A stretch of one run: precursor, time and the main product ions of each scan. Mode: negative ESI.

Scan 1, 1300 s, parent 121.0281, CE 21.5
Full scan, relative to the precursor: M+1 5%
121.0281 ... 999; 70.4816 ... 110; 70.4858 ... 101; 56.1256 ... 31; 57.0069 ... 25

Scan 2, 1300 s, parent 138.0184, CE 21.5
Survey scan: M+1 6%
138.0183 ... 999; 69.8928 ... 511; 108.0202 ... 92; 56.0031 ... 40; 58.0401 ... 37

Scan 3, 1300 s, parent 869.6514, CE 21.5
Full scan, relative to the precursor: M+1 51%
70.2914 ... 999; 70.2956 ... 267; 197.8112 ... 164; 730.7094 ... 158; 255.0145 ... 144; 128.5433 ... 142

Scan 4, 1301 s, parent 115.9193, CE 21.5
115.9193 ... 999; 99.9243 ... 103; 71.1479 ... 17

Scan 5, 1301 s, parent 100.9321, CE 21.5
100.9321 ... 999; 100.9245 ... 425; 99.9242 ... 284; 100.9440 ... 162; 100.9660 ... 15

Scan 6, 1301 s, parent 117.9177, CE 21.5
99.9242 ... 999; 117.9177 ... 341; 100.9245 ... 122; 101.9226 ... 29; 60.0340 ... 24; 89.0167 ... 22

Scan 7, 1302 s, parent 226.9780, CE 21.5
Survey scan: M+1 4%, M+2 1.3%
112.9841 ... 999; 68.9942 ... 78; 70.8876 ... 35

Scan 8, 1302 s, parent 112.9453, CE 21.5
68.9942 ... 999

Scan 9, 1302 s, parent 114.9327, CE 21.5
114.9326 ... 999; 99.9242 ... 510; 68.9941 ... 343; 97.9297 ... 49

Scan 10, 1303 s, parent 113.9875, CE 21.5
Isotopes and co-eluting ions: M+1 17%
68.9942 ... 999; 69.9975 ... 814; 113.9876 ... 163; 97.9298 ... 49; 59.0485 ... 40; 76.0586 ... 26

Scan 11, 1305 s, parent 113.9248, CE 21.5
68.9942 ... 999; 69.9976 ... 884; 113.9248 ... 676; 97.9299 ... 44; 59.0487 ... 28; 110.8453 ... 26; 50.9616 ... 23

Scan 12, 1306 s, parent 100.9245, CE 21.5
100.9321 ... 999; 100.9245 ... 392; 99.9242 ... 315; 100.9443 ... 187

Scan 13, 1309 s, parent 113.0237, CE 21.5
68.9942 ... 999

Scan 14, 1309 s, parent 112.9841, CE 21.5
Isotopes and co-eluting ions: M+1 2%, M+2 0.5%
68.9942 ... 999; 112.9841 ... 88

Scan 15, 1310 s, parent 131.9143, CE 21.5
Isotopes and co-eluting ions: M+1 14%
115.9193 ... 999; 99.9241 ... 123; 100.9318 ... 89; 76.0542 ... 31; 72.0375 ... 29; 66.0329 ... 26; 72.9520 ... 26

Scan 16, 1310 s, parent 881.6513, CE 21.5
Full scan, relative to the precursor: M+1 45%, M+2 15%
219.2493 ... 999; 280.8968 ... 453; 433.1509 ... 398; 119.9669 ... 377; 321.0293 ... 362

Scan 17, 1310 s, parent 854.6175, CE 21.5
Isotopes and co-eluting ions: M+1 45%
158.9743 ... 999; 115.9192 ... 412; 279.2332 ... 297; 100.9320 ... 145; 367.3570 ... 58; 309.6911 ... 37; 85.9670 ... 32

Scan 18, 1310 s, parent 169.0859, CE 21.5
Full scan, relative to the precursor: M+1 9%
125.0957 ... 999; 70.2633 ... 443; 169.0863 ... 400; 70.2675 ... 225; 83.3919 ... 79; 77.4411 ... 77; 62.3784 ... 71

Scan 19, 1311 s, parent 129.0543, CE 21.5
71.1578 ... 999; 71.1539 ... 533; 85.0278 ... 379; 119.7229 ... 344; 92.7069 ... 321; 94.4568 ... 291; 71.1519 ... 283; 70.8550 ... 277

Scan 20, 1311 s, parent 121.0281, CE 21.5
121.0281 ... 999; 69.8934 ... 359; 92.3168 ... 38; 87.1755 ... 34; 61.5035 ... 29; 56.9470 ... 28

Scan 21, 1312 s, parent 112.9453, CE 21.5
68.9942 ... 999

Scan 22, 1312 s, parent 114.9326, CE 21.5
114.9327 ... 999; 68.9942 ... 814; 99.9243 ... 603; 97.9300 ... 87; 71.0483 ... 54

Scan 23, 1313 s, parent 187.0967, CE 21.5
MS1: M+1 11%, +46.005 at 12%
187.0967 ... 999; 125.0958 ... 425; 159.8923 ... 151; 158.8920 ... 126; 143.8974 ... 119; 142.8966 ... 97; 99.9240 ... 39

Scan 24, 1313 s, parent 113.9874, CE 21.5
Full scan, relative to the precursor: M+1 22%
68.9942 ... 999; 69.9975 ... 835; 113.9876 ... 178; 59.0488 ... 34

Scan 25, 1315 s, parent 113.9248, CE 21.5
68.9942 ... 999; 69.9975 ... 852; 113.9247 ... 279; 97.9298 ... 33; 59.0486 ... 28; 57.0332 ... 26; 64.0662 ... 23

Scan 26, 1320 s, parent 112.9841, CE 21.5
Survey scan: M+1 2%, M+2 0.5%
68.9942 ... 999; 112.9841 ... 101

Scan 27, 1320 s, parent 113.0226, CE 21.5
68.9942 ... 999

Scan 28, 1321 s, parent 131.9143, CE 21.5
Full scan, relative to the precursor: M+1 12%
115.9193 ... 999; 70.2493 ... 151; 70.2449 ... 99; 99.9242 ... 94; 100.9323 ... 76; 103.8264 ... 32; 124.4419 ... 26; 90.2253 ... 26; 57.8576 ... 25

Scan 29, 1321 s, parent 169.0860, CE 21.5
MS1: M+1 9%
125.0958 ... 999; 169.0856 ... 357; 71.0486 ... 110; 52.0588 ... 70; 136.0793 ... 67; 114.9134 ... 67

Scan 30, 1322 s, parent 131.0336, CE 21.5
113.9250 ... 999; 87.0437 ... 650; 99.9243 ... 548; 131.0336 ... 334; 85.0643 ... 231; 100.1184 ... 137

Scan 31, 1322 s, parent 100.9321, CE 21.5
100.9321 ... 999; 100.9245 ... 413; 99.9242 ... 360; 100.9440 ... 129; 101.0229 ... 14; 100.9664 ... 13

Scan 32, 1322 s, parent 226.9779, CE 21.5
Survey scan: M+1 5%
112.9841 ... 999; 68.9940 ... 75

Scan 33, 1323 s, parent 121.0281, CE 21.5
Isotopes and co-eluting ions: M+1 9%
121.0281 ... 999; 69.8933 ... 327; 69.8893 ... 51

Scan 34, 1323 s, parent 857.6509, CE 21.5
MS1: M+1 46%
680.3921 ... 999; 349.7321 ... 947; 160.8715 ... 916; 212.9156 ... 875; 142.9603 ... 844

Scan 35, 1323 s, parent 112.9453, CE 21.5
68.9942 ... 999

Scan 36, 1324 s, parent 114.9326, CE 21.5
114.9327 ... 999; 68.9942 ... 667; 99.9243 ... 573; 97.9301 ... 76; 78.0707 ... 34

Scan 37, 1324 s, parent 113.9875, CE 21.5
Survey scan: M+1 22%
68.9942 ... 999; 69.9975 ... 847; 113.9876 ... 195; 97.9298 ... 78; 106.9991 ... 21; 82.9070 ... 21

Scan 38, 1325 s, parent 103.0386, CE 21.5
57.0331 ... 999; 103.0384 ... 322; 59.0486 ... 311; 100.9244 ... 201

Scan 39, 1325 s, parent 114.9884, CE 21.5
99.9243 ... 999; 68.9942 ... 631; 97.9297 ... 117; 114.9879 ... 58; 71.0484 ... 48; 65.9414 ... 45; 61.0039 ... 35

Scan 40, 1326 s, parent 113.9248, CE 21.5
68.9942 ... 999; 69.9975 ... 876; 113.9248 ... 638; 97.9297 ... 72; 57.0330 ... 32; 59.0487 ... 30; 65.9395 ... 23

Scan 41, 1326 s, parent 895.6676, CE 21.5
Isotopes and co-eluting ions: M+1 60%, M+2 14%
71.1547 ... 999; 71.1588 ... 774; 156.4543 ... 315; 772.4005 ... 307; 62.1083 ... 284; 212.5566 ... 271; 151.5210 ... 266; 74.3079 ... 261; 69.6379 ... 259; 80.5070 ... 251; 71.4412 ... 241

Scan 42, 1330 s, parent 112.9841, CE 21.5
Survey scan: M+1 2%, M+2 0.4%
68.9942 ... 999; 112.9842 ... 110

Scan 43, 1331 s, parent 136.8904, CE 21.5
136.8905 ... 999; 93.0332 ... 224; 93.0445 ... 77; 72.0705 ... 46

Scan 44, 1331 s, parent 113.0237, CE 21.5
68.9942 ... 999

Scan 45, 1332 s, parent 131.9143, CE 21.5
115.9193 ... 999; 99.9242 ... 118; 100.9318 ... 69; 64.9253 ... 20

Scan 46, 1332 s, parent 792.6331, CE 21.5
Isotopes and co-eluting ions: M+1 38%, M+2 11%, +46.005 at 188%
112.9841 ... 999; 68.9942 ... 129

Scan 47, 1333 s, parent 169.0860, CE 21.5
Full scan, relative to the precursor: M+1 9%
125.0958 ... 999; 169.0861 ... 311; 125.0597 ... 76; 71.0490 ... 57

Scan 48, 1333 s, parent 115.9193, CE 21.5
115.9193 ... 999; 99.9243 ... 122

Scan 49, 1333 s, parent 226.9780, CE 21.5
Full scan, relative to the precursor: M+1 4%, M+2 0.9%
112.9841 ... 999; 68.9941 ... 77

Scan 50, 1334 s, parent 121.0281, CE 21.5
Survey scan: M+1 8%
121.0281 ... 999; 70.5815 ... 183

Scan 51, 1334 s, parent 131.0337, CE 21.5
113.9247 ... 999; 70.9768 ... 414; 99.9242 ... 365; 87.0435 ... 347; 131.0338 ... 210; 85.0643 ... 183

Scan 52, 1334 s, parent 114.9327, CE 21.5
114.9326 ... 999; 99.9243 ... 648; 68.9942 ... 340; 97.9298 ... 112; 108.0882 ... 27; 90.0338 ... 24

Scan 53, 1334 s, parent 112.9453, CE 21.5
68.9942 ... 999

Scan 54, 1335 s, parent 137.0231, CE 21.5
137.0230 ... 999; 93.0332 ... 649; 71.0116 ... 507; 93.0444 ... 324; 71.0074 ... 286; 84.0734 ... 122

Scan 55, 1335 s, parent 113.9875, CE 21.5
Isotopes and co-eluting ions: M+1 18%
68.9942 ... 999; 69.9976 ... 876; 113.9877 ... 150; 97.9297 ... 79; 59.0486 ... 38; 86.9558 ... 25; 61.9486 ... 25

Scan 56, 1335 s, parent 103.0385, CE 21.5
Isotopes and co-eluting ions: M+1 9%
57.0330 ... 999; 103.0384 ... 331; 100.9243 ... 245; 59.0486 ... 237

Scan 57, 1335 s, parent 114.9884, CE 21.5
99.9243 ... 999; 68.9942 ... 474; 97.9298 ... 147; 114.9886 ... 73

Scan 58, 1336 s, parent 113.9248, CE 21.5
68.9942 ... 999; 69.9976 ... 808; 113.9248 ... 546; 97.9299 ... 84; 59.0487 ... 48

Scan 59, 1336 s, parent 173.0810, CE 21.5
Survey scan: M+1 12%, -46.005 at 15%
173.0809 ... 999; 111.0803 ... 569; 116.9271 ... 140; 59.0123 ... 80; 115.9191 ... 79; 145.0854 ... 77; 99.9244 ... 76; 129.8773 ... 72

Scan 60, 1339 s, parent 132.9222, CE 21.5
115.9193 ... 999; 132.9221 ... 215; 116.9192 ... 70; 100.9319 ... 63; 101.0155 ... 27

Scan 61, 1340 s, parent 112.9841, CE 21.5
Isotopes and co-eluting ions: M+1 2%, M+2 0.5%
68.9942 ... 999; 112.9841 ... 100

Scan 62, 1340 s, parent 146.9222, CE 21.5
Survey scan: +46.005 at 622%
90.9321 ... 999; 97.2680 ... 762; 93.9461 ... 404; 118.7544 ... 263; 56.7217 ... 261; 104.7094 ... 256; 52.8817 ... 252; 69.8371 ... 245; 70.4042 ... 240

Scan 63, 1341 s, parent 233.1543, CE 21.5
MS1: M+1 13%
233.1542 ... 999; 106.1377 ... 20; 181.0218 ... 15; 81.8705 ... 15

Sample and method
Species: Solanum lycopersicum
Acquired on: Thermo Q Exactive Plus Orbitrap
Extract: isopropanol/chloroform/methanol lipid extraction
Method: C30 reversed phase, negative mode
Strain: Moneymaker
Material: roots
Treatment: control (no waterlogging)
Sample: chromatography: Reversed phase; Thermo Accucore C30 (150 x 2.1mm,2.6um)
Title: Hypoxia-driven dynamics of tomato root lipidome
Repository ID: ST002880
